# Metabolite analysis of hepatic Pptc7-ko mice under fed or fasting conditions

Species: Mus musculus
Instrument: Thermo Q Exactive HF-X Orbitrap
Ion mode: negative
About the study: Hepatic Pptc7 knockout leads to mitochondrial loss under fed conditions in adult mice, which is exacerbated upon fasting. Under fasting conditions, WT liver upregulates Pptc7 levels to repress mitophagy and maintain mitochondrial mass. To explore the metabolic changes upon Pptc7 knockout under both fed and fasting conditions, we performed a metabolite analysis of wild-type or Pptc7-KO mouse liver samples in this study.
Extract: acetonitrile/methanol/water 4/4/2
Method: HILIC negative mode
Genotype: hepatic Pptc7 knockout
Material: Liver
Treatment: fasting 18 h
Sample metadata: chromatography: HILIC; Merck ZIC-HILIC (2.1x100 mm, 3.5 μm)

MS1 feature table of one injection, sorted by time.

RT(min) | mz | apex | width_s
4.44 | 165.018 | 8.3e5 | 53
4.49 | 277.005 | 4.9e6 | 55
4.49 | 199.027 | 2.8e6 | 59
4.49 | 116.927 | 2.8e6 | 7
4.49 | 358.954 | 2.2e6 | 47
4.49 | 135.970 | 2.1e6 | 16
4.49 | 71.013 | 1.6e6 | 26
4.49 | 87.044 | 1.4e6 | 31
4.53 | 119.975 | 1.8e6 | 34
4.53 | 103.108 | 1.1e6 | 9
4.53 | 203.991 | 6.0e5 | 42
4.53 | 458.913 | 5.6e5 | 42
4.54 | 91.029 | 8.6e5 | 4
4.55 | 640.314 | 6.9e5 | 29
4.57 | 91.029 | 7.2e5 | 4
4.58 | 85.003 | 1.7e6 | 9
4.58 | 230.072 | 1.3e6 | 42
4.58 | 418.922 | 8.1e5 | 41
4.58 | 105.043 | 1.8e6 | 28
4.58 | 120.995 | 8.8e5 | 36
4.58 | 201.016 | 6.2e5 | 59
4.61 | 116.927 | 2.4e6 | 3
4.61 | 103.106 | 1.9e6 | 2
4.62 | 298.987 | 7.0e5 | 45
4.63 | 91.029 | 8.5e5 | 2
4.63 | 267.046 | 6.2e5 | 51
4.63 | 245.043 | 6.0e5 | 38
4.64 | 103.019 | 1.4e6 | 3
4.64 | 186.046 | 7.9e5 | 59
4.64 | 102.984 | 7.3e5 | 8
4.66 | 102.971 | 3.2e6 | 11
4.66 | 103.108 | 1.4e6 | 3
4.69 | 103.059 | 1.3e6 | 5
4.70 | 222.764 | 6.1e5 | 26
4.71 | 91.029 | 9.0e5 | 7
4.73 | 83.013 | 8.0e5 | 18
4.74 | 135.970 | 2.0e6 | 7
4.75 | 254.933 | 2.6e6 | 21
4.75 | 103.020 | 1.5e6 | 15
4.75 | 169.849 | 1.4e6 | 28
4.75 | 296.070 | 1.0e6 | 43
4.76 | 84.950 | 2.5e6 | 14
4.76 | 101.023 | 1.4e6 | 83
4.76 | 167.851 | 1.1e6 | 28
4.76 | 116.928 | 2.7e6 | 11
4.77 | 163.896 | 1.2e6 | 22
4.77 | 85.028 | 1.1e6 | 74
4.79 | 103.106 | 1.9e6 | 5
4.79 | 103.094 | 6.7e5 | 8
4.79 | 80.868 | 6.2e5 | 10
4.79 | 78.872 | 5.8e5 | 13
4.79 | 80.962 | 5.5e5 | 9
4.79 | 78.963 | 5.2e5 | 9
4.80 | 252.935 | 2.8e6 | 21
4.80 | 103.021 | 1.3e6 | 2
4.80 | 91.029 | 9.4e5 | 4
4.80 | 174.012 | 5.8e5 | 51
4.80 | 224.762 | 5.6e5 | 22
4.81 | 165.894 | 1.2e6 | 21
4.82 | 102.984 | 5.5e5 | 4
4.83 | 83.013 | 8.4e5 | 42
4.86 | 124.987 | 5.9e5 | 36
4.86 | 71.013 | 2.6e6 | 44
4.87 | 116.024 | 1.7e6 | 3
4.89 | 111.008 | 3.8e6 | 34
4.89 | 116.928 | 2.6e6 | 9
4.89 | 103.019 | 1.3e6 | 4
4.89 | 356.138 | 9.0e5 | 22
4.90 | 112.987 | 3.6e6 | 83
4.90 | 84.950 | 2.4e6 | 2
4.90 | 167.016 | 5.2e5 | 11
4.91 | 116.024 | 1.6e6 | 11
4.91 | 134.046 | 1.2e6 | 22
4.91 | 91.029 | 9.0e5 | 5
4.92 | 208.064 | 1.8e6 | 21
4.94 | 99.008 | 4.7e6 | 115
4.94 | 312.112 | 3.5e6 | 21
4.94 | 103.020 | 1.2e6 | 3
4.94 | 347.025 | 9.4e5 | 35
4.95 | 84.950 | 2.3e6 | 5
4.95 | 135.970 | 1.9e6 | 12
4.95 | 103.059 | 1.1e6 | 5
4.95 | 144.001 | 1.1e6 | 53
4.95 | 167.016 | 5.3e5 | 3
4.96 | 145.013 | 1.3e6 | 69
4.96 | 87.008 | 1.1e6 | 4
4.99 | 85.003 | 1.7e6 | 11
5.01 | 79.956 | 6.3e5 | 11
5.03 | 111.008 | 3.5e6 | 123
5.03 | 255.012 | 5.8e5 | 39
5.04 | 84.950 | 2.5e6 | 12
5.04 | 79.956 | 8.3e5 | 3
5.05 | 91.029 | 8.8e5 | 3
5.05 | 167.016 | 8.2e5 | 5
5.06 | 165.977 | 6.0e5 | 7
5.06 | 292.047 | 1.4e6 | 29
5.06 | 516.280 | 5.2e5 | 5
5.07 | 103.020 | 1.0e6 | 4
5.09 | 79.956 | 8.9e5 | 2
5.10 | 103.108 | 1.0e6 | 7
5.11 | 167.016 | 8.4e5 | 4
5.12 | 116.933 | 1.2e6 | 21
5.14 | 116.928 | 2.4e6 | 18
5.14 | 85.003 | 1.8e6 | 4
5.14 | 116.024 | 1.6e6 | 17
5.14 | 91.029 | 9.2e5 | 6
5.14 | 79.956 | 9.2e5 | 2
5.15 | 124.001 | 1.5e6 | 18
5.17 | 103.058 | 9.9e5 | 10
5.19 | 85.003 | 1.5e6 | 2
5.20 | 167.017 | 1.1e6 | 6
5.20 | 85.999 | 8.6e5 | 320
5.20 | 166.057 | 6.7e5 | 22
5.21 | 134.046 | 1.1e6 | 5
5.22 | 103.059 | 6.9e5 | 8
5.23 | 267.108 | 2.6e6 | 29
5.24 | 223.027 | 9.3e5 | 18
5.25 | 224.085 | 1.5e6 | 21
5.25 | 167.016 | 9.7e5 | 8
5.25 | 91.029 | 8.3e5 | 5
5.26 | 93.008 | 1.2e6 | 13
5.26 | 199.037 | 6.4e5 | 17
5.27 | 163.060 | 3.4e6 | 19
5.27 | 134.046 | 1.1e6 | 8
5.27 | 79.956 | 9.6e5 | 10
5.27 | 106.980 | 8.4e5 | 52
5.28 | 119.975 | 1.7e6 | 112
5.28 | 226.056 | 1.4e6 | 16
5.28 | 248.021 | 1.3e6 | 34
5.28 | 301.005 | 1.3e6 | 19
5.28 | 255.160 | 7.5e5 | 29
5.29 | 102.971 | 1.6e6 | 13
5.29 | 250.995 | 1.4e6 | 41
5.30 | 206.066 | 1.6e6 | 17
5.30 | 103.106 | 9.1e5 | 15
5.31 | 166.054 | 5.3e5 | 12
5.33 | 165.979 | 7.1e5 | 26
5.33 | 159.964 | 6.5e5 | 272
5.34 | 71.013 | 1.7e6 | 48
5.35 | 79.956 | 9.6e5 | 5
5.35 | 91.029 | 8.1e5 | 9
5.36 | 135.970 | 2.0e6 | 22
5.37 | 116.024 | 1.6e6 | 4
5.38 | 93.008 | 1.3e6 | 5
5.39 | 167.016 | 9.2e5 | 5
5.40 | 85.003 | 1.7e6 | 7
5.42 | 130.086 | 5.6e5 | 23
5.43 | 166.154 | 1.2e6 | 21
5.44 | 192.066 | 5.4e5 | 40
5.45 | 135.970 | 2.0e6 | 5
5.46 | 116.928 | 2.5e6 | 52
5.47 | 116.024 | 1.4e6 | 3
5.48 | 599.320 | 6.5e5 | 42
5.49 | 134.046 | 1.2e6 | 102
5.49 | 123.901 | 8.9e5 | 56
5.49 | 572.805 | 5.5e5 | 63
5.50 | 135.970 | 1.9e6 | 3
5.50 | 91.029 | 9.5e5 | 5
5.50 | 167.016 | 7.7e5 | 6
5.53 | 85.003 | 1.7e6 | 8
5.56 | 135.970 | 2.0e6 | 3
5.56 | 154.876 | 5.1e5 | 21
5.57 | 84.950 | 2.6e6 | 65
5.57 | 116.024 | 1.6e6 | 6
5.57 | 140.908 | 5.8e5 | 24
5.57 | 167.017 | 5.6e5 | 9
5.61 | 91.029 | 8.8e5 | 5
5.62 | 116.024 | 1.5e6 | 7
5.63 | 85.003 | 1.8e6 | 7
5.63 | 124.001 | 1.7e6 | 38
5.64 | 135.970 | 2.1e6 | 12
5.66 | 244.897 | 9.1e5 | 80
5.74 | 116.024 | 1.5e6 | 4
5.74 | 116.933 | 1.2e6 | 7
5.74 | 91.029 | 9.7e5 | 8
5.75 | 177.040 | 1.8e6 | 19
5.77 | 140.907 | 5.6e5 | 10
5.79 | 215.023 | 1.4e6 | 46
5.80 | 91.029 | 8.1e5 | 3
5.80 | 436.857 | 6.1e5 | 70
5.81 | 85.003 | 1.8e6 | 8
5.82 | 516.288 | 1.6e6 | 25
5.86 | 162.939 | 1.4e6 | 274
5.87 | 116.933 | 1.1e6 | 7
5.89 | 116.024 | 1.7e6 | 15
5.89 | 91.029 | 9.0e5 | 6
5.95 | 135.970 | 2.2e6 | 12
5.95 | 93.008 | 1.3e6 | 111
5.97 | 151.025 | 1.1e6 | 36
5.99 | 85.003 | 1.8e6 | 43
5.99 | 116.933 | 1.2e6 | 7
5.99 | 91.029 | 8.6e5 | 5
6.09 | 746.513 | 9.0e5 | 23
6.10 | 162.982 | 1.6e6 | 327
6.12 | 116.933 | 1.1e6 | 10
6.13 | 158.081 | 3.8e6 | 69
6.13 | 597.290 | 7.4e5 | 54
6.14 | 91.029 | 7.7e5 | 3
6.16 | 596.288 | 2.0e6 | 67
6.17 | 116.927 | 2.0e6 | 5
6.17 | 722.513 | 1.0e6 | 18
6.17 | 723.478 | 5.3e5 | 13
6.17 | 517.284 | 5.2e5 | 57
6.22 | 116.024 | 1.7e6 | 16
6.23 | 91.029 | 8.7e5 | 11
6.26 | 116.933 | 1.1e6 | 4
6.27 | 190.054 | 1.3e6 | 72
6.27 | 723.981 | 6.5e5 | 4
6.29 | 192.069 | 1.7e6 | 50
6.29 | 98.024 | 1.0e6 | 38
6.29 | 351.221 | 5.6e5 | 72
6.29 | 116.928 | 2.0e6 | 14
6.31 | 116.024 | 1.5e6 | 3
6.32 | 116.933 | 1.2e6 | 8
6.33 | 135.970 | 2.7e6 | 31
6.35 | 870.527 | 5.8e5 | 24
6.35 | 787.511 | 5.3e5 | 15
6.41 | 140.907 | 5.5e5 | 10
6.41 | 154.876 | 5.2e5 | 19
6.41 | 146.850 | 5.1e5 | 10
6.42 | 786.508 | 8.6e5 | 22
6.44 | 84.950 | 2.6e6 | 9
6.44 | 116.024 | 1.6e6 | 2
6.44 | 116.933 | 1.3e6 | 17
6.46 | 848.541 | 8.6e5 | 13
6.46 | 846.523 | 5.3e5 | 22
6.46 | 776.523 | 5.3e5 | 13
6.46 | 768.546 | 2.1e6 | 13
6.49 | 91.029 | 8.8e5 | 3
6.50 | 485.282 | 9.4e5 | 41
6.52 | 84.950 | 2.7e6 | 31
6.52 | 135.970 | 2.3e6 | 7
6.54 | 844.511 | 2.2e6 | 15
6.54 | 116.927 | 1.8e6 | 5
6.54 | 199.996 | 9.4e5 | 21
6.54 | 91.029 | 8.2e5 | 3
6.55 | 760.493 | 2.8e6 | 14
6.55 | 752.523 | 6.3e5 | 10
6.55 | 724.486 | 5.8e5 | 18
6.57 | 210.060 | 6.3e5 | 24
6.58 | 197.031 | 1.7e6 | 23
6.58 | 98.024 | 1.6e6 | 18
6.58 | 845.515 | 1.2e6 | 14
6.58 | 936.473 | 6.1e5 | 13
6.60 | 379.212 | 5.4e5 | 23
6.61 | 135.970 | 2.2e6 | 2
6.61 | 116.024 | 1.7e6 | 14
6.61 | 85.003 | 1.4e6 | 8
6.63 | 736.492 | 3.2e6 | 10
6.63 | 820.511 | 9.1e5 | 10
6.69 | 135.970 | 2.1e6 | 14
6.71 | 156.066 | 1.1e6 | 17
6.71 | 91.029 | 9.1e5 | 9
6.71 | 293.945 | 8.4e5 | 97
6.71 | 328.964 | 6.5e5 | 96
6.72 | 311.901 | 2.8e6 | 96
6.72 | 822.527 | 7.3e5 | 7
6.72 | 572.805 | 5.3e5 | 16
6.72 | 352.858 | 5.2e5 | 96
6.74 | 116.928 | 1.9e6 | 28
6.74 | 204.066 | 8.1e5 | 20
6.75 | 116.933 | 1.1e6 | 6
6.75 | 294.942 | 6.4e5 | 36
6.76 | 312.898 | 1.9e6 | 96
6.77 | 85.003 | 1.5e6 | 5
6.78 | 713.496 | 1.3e6 | 11
6.78 | 310.956 | 7.5e5 | 28
6.79 | 123.901 | 1.4e6 | 44
6.79 | 148.969 | 7.1e5 | 43
6.80 | 156.004 | 1.2e6 | 338
6.82 | 712.492 | 2.9e6 | 10
6.82 | 371.868 | 8.9e5 | 27
6.84 | 796.511 | 9.6e5 | 9
6.84 | 140.908 | 7.9e5 | 23
6.84 | 146.850 | 7.4e5 | 24
6.86 | 234.921 | 4.1e6 | 98
6.86 | 156.000 | 2.5e6 | 337
6.86 | 293.891 | 2.4e6 | 95
6.86 | 85.003 | 1.5e6 | 8
6.86 | 294.888 | 1.5e6 | 96
6.86 | 305.023 | 1.2e6 | 26
6.86 | 313.931 | 1.1e6 | 25
6.86 | 300.181 | 9.1e5 | 23
6.86 | 234.929 | 7.0e5 | 28
6.86 | 143.045 | 5.9e5 | 14
6.87 | 370.868 | 3.3e6 | 92
6.87 | 235.953 | 3.2e6 | 43
6.87 | 91.029 | 9.6e5 | 6
6.87 | 207.993 | 8.2e5 | 11
6.87 | 516.289 | 7.9e5 | 17
6.87 | 372.865 | 7.7e5 | 21
6.87 | 430.835 | 7.1e5 | 60
6.87 | 208.934 | 5.5e5 | 48
6.88 | 135.970 | 2.0e6 | 10
6.88 | 116.024 | 1.7e6 | 16
6.88 | 148.906 | 7.2e5 | 33
6.88 | 274.880 | 6.7e5 | 24
6.91 | 156.998 | 1.7e6 | 338
6.91 | 194.988 | 5.7e5 | 46
6.93 | 296.073 | 8.5e5 | 14
6.94 | 349.076 | 1.7e6 | 9
6.94 | 157.005 | 7.0e5 | 117
6.94 | 135.030 | 6.7e5 | 9
6.95 | 167.931 | 6.7e5 | 40
6.96 | 124.001 | 2.0e6 | 58
6.96 | 140.985 | 6.3e5 | 7
6.97 | 119.975 | 9.9e5 | 13
6.97 | 91.029 | 8.5e5 | 6
6.98 | 173.957 | 3.8e6 | 25
6.98 | 176.038 | 2.6e6 | 8
6.98 | 174.954 | 2.6e6 | 25
6.98 | 500.278 | 1.0e6 | 28
6.98 | 214.108 | 7.3e5 | 7
6.98 | 946.579 | 7.2e5 | 4
6.98 | 233.978 | 6.6e5 | 13
6.98 | 155.946 | 5.9e5 | 24
6.98 | 922.579 | 5.6e5 | 4
6.98 | 453.281 | 5.3e5 | 17
6.99 | 892.607 | 3.4e6 | 7
6.99 | 890.592 | 2.3e6 | 7
6.99 | 909.550 | 1.7e6 | 5
6.99 | 524.278 | 1.3e6 | 27
6.99 | 136.990 | 1.2e6 | 72
6.99 | 87.008 | 1.1e6 | 120
6.99 | 478.294 | 8.2e5 | 25
6.99 | 899.566 | 7.3e5 | 5
6.99 | 354.050 | 5.5e5 | 13
6.99 | 794.571 | 5.2e5 | 8
7.00 | 137.986 | 9.8e5 | 90
7.00 | 84.044 | 7.4e5 | 12
7.02 | 237.091 | 3.9e6 | 21
7.02 | 71.013 | 1.6e6 | 61
7.03 | 114.935 | 2.0e6 | 3
7.03 | 116.024 | 1.4e6 | 3
7.03 | 147.029 | 6.3e5 | 44
7.04 | 868.606 | 4.8e6 | 8
7.04 | 790.537 | 2.2e6 | 8
7.04 | 871.534 | 1.5e6 | 4
7.04 | 847.560 | 1.5e6 | 8
7.04 | 881.518 | 9.7e5 | 4
7.04 | 867.549 | 8.2e5 | 8
7.04 | 894.616 | 6.6e5 | 7
7.04 | 263.140 | 5.6e5 | 6
7.04 | 792.548 | 5.4e5 | 7
7.04 | 473.282 | 5.1e5 | 13
7.06 | 135.970 | 1.4e6 | 8
7.07 | 229.155 | 2.3e6 | 7
7.07 | 116.024 | 1.5e6 | 2
7.07 | 191.019 | 1.2e6 | 88
7.07 | 791.540 | 9.7e5 | 8
7.07 | 870.615 | 9.6e5 | 9
7.07 | 476.278 | 8.2e5 | 16
7.08 | 766.539 | 2.6e6 | 9
7.08 | 146.027 | 2.3e6 | 11
7.08 | 452.278 | 2.0e6 | 25
7.08 | 838.560 | 2.0e6 | 6
7.08 | 823.561 | 1.5e6 | 9
7.08 | 480.309 | 1.1e6 | 24
7.08 | 144.001 | 1.0e6 | 11
7.08 | 843.549 | 8.7e5 | 5
7.08 | 320.044 | 8.1e5 | 6
7.08 | 825.575 | 7.4e5 | 6
7.08 | 318.083 | 6.8e5 | 7
7.08 | 174.012 | 5.5e5 | 12
7.08 | 145.069 | 5.2e5 | 13
7.09 | 111.008 | 2.4e6 | 10
7.09 | 87.008 | 1.0e6 | 11
7.09 | 293.176 | 5.2e5 | 13
7.10 | 124.001 | 2.0e6 | 5
7.10 | 116.024 | 1.5e6 | 2
7.10 | 175.024 | 1.2e6 | 8
7.10 | 116.933 | 1.1e6 | 19
7.10 | 145.050 | 8.5e5 | 17
7.11 | 843.594 | 4.8e6 | 6
7.11 | 859.531 | 4.0e6 | 5
7.11 | 819.550 | 2.5e6 | 8
7.11 | 802.558 | 1.3e6 | 6
7.11 | 768.554 | 1.1e6 | 7
7.11 | 770.570 | 1.1e6 | 5
7.11 | 740.524 | 1.0e6 | 5
7.11 | 830.592 | 7.7e5 | 6
7.11 | 827.595 | 6.8e5 | 5
7.11 | 797.546 | 6.2e5 | 6
7.11 | 336.039 | 6.2e5 | 8
7.12 | 799.561 | 4.7e6 | 6
7.12 | 861.549 | 4.0e6 | 3
7.12 | 210.044 | 2.4e6 | 12
7.12 | 229.144 | 8.2e5 | 11
7.15 | 833.519 | 3.2e6 | 4
7.15 | 790.562 | 2.5e6 | 5
7.15 | 898.579 | 1.9e6 | 8
7.15 | 788.546 | 8.6e5 | 5
7.16 | 792.576 | 1.9e6 | 5
7.17 | 233.924 | 1.8e6 | 7
7.17 | 84.950 | 1.6e6 | 10
7.17 | 147.946 | 1.2e6 | 73
7.17 | 234.921 | 1.1e6 | 7
7.17 | 135.030 | 1.0e6 | 5
7.17 | 330.069 | 9.8e5 | 6
7.17 | 140.907 | 9.5e5 | 5
